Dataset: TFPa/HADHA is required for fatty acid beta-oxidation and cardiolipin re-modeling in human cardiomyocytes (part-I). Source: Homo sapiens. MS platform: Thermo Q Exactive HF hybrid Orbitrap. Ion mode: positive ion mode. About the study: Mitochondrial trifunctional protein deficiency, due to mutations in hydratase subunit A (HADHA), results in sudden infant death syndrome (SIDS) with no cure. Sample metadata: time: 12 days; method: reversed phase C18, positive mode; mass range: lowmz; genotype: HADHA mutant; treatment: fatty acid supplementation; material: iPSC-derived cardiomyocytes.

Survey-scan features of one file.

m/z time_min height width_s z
213.2026 11.11 4.4e5 4 -
213.4476 11.11 3.4e5 5 -
213.4532 11.11 2.4e5 4 -
858.7603 11.11 8.1e5 6 -
210.0582 11.12 2.3e5 19 -
232.7149 11.12 4.4e5 8 -
921.8646 11.12 3.8e5 4 -
963.9121 11.13 2.9e6 5 1
226.2038 11.13 2.9e6 5 2
934.8782 11.13 1.8e6 4 -
226.4546 11.13 1.8e6 4 -
226.2110 11.13 1.7e6 5 -
605.5493 11.13 1.6e6 4 1
960.8934 11.13 1.5e6 4 1
936.8895 11.13 1.3e6 6 -
226.4618 11.13 1.1e6 4 -
879.7188 11.13 9.5e5 4 -
232.7076 11.13 8.3e5 6 -
879.8998 11.13 6.7e5 4 -
551.5036 11.13 6.6e5 6 1
899.7457 11.13 6.3e5 6 -
945.8582 11.13 5.7e5 3 -
577.5180 11.14 1.6e6 6 1
603.5349 11.14 1.0e6 5 1
808.7742 11.14 9.0e5 4 -
946.8750 11.14 8.3e5 7 1
139.1230 11.14 6.1e5 30 -
232.9587 11.14 5.8e5 4 -
925.7618 11.14 5.5e5 6 -
926.7668 11.14 5.3e5 4 -
214.0801 11.15 1.1e6 3 -
1058.9104 11.15 8.1e5 6 -
247.1665 11.15 4.0e5 6 -
809.7788 11.17 5.9e5 3 -
972.8927 11.17 2.5e5 3 -
132.1382 11.18 1.1e6 150 -
1059.9121 11.18 6.2e5 9 1
967.7468 11.18 3.4e5 2 -
214.0705 11.18 3.0e5 7 -
993.7605 11.18 2.6e5 3 -
887.8256 11.18 2.4e6 5 -
938.8540 11.18 2.0e6 6 1
492.4045 11.18 1.3e6 27 -
1014.9419 11.18 1.2e6 7 1
211.1935 11.18 1.0e6 25 -
865.7613 11.18 7.9e5 3 1
167.0338 11.18 6.5e5 27 -
839.7455 11.18 6.5e5 2 1
986.9036 11.18 5.0e5 8 1
943.8067 11.18 4.7e5 4 1
917.7909 11.18 4.3e5 3 1
930.9569 11.18 3.2e5 5 -
124.0870 11.19 3.5e5 21 -
480.3957 11.19 3.0e5 7 -
210.0841 11.19 2.8e5 3 -
214.1054 11.20 4.2e5 6 -
131.1561 11.20 2.4e5 5 -
891.7766 11.20 6.9e5 4 1
696.6653 11.20 5.4e5 3 1
371.3155 11.20 2.1e5 3 -
722.6809 11.21 3.2e6 4 1
727.6362 11.21 5.9e5 3 1
1066.9729 11.21 4.3e5 4 -
214.1478 11.21 3.4e5 2 -
279.1759 11.21 3.2e5 14 -
153.1386 11.21 2.8e5 3 -
1084.9255 11.21 2.3e5 4 1
750.5581 11.21 2.3e5 3 -
670.6496 11.22 4.0e5 3 1
987.8350 11.23 2.1e6 10 1
1052.9577 11.23 7.4e5 9 1
964.8717 11.23 6.1e5 6 1
793.7638 11.23 2.6e5 4 -
819.7799 11.24 7.6e5 5 1
934.9082 11.24 3.5e5 5 -
845.7952 11.25 6.9e5 5 1
977.7930 11.25 3.3e5 6 1
867.7775 11.26 2.9e6 7 1
537.5241 11.26 2.3e6 5 1
589.5552 11.26 2.0e6 5 1
748.6962 11.26 9.3e5 5 1
920.9003 11.26 5.8e5 6 1
815.7458 11.26 5.2e5 6 1
304.2124 11.26 3.7e5 5 -
149.0162 11.26 2.6e5 6 -
810.7908 11.27 3.3e6 5 1
1009.8981 11.27 3.2e6 10 1
888.8374 11.27 2.6e6 12 1
841.7619 11.27 2.5e6 6 1
1026.9422 11.27 2.2e6 7 1
906.8850 11.27 1.6e6 4 1
932.9013 11.27 1.3e6 6 1
985.8896 11.27 1.2e6 9 -
1040.9577 11.27 1.1e6 7 1
918.8478 11.27 8.7e5 5 -
946.9170 11.27 6.6e5 6 1
129.1022 11.27 5.1e5 3 -
239.2115 11.27 4.5e5 6 2
880.8694 11.27 4.5e5 5 1
1012.9242 11.27 4.3e5 6 1
